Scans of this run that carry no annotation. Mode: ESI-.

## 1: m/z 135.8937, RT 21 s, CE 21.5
```
71.0737 73
71.0798 162
71.0833 113
93.0332 92
99.9241 249
135.8934 999
```

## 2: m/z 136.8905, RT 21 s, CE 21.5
```
71.0714 20
71.0792 75
71.0828 47
82.9764 20
89.0104 19
90.8898 17
93.0332 159
136.8905 999
```

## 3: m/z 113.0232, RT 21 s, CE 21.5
```
68.9943 999
```

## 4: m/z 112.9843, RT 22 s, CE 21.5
```
68.9943 999
112.9842 97
```

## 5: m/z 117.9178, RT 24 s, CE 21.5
```
74.0313 20
99.9243 999
100.9245 246
101.9229 84
117.9178 741
```

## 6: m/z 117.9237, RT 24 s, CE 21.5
```
66.0844 6
69.9463 6
97.9304 8
99.9244 289
100.9244 92
101.9227 27
101.9286 11
117.9271 999
```

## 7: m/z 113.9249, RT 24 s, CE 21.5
```
52.9906 11
68.9943 181
69.9976 145
78.9568 10
97.9298 137
113.9249 999
```

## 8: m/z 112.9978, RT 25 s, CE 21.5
```
68.9943 999
```

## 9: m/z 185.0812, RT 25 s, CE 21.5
```
109.0542 119
120.0262 111
125.0960 190
140.8674 131
140.8988 443
141.0908 999
156.8936 547
162.8966 119
185.0813 799
```

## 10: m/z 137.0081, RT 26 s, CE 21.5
```
67.9380 178
71.0777 279
71.0814 369
93.0330 999
99.9239 134
```

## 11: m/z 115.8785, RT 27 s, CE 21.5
```
99.9243 999
115.8814 63
```

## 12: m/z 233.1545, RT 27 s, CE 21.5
```
83.0486 16
96.0741 11
125.1465 14
127.8928 12
193.0524 11
196.0920 12
227.8440 13
233.1543 999
```

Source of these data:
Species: Solanum lycopersicum
Mass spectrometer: Thermo Q Exactive Plus Orbitrap
Study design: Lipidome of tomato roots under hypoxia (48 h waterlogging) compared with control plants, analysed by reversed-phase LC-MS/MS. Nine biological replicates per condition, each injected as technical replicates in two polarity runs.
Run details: material: roots; method: C30 reversed phase, negative mode; strain: Moneymaker; extract: isopropanol/chloroform/methanol lipid extraction; treatment: hypoxia (48 h waterlogging)
Project: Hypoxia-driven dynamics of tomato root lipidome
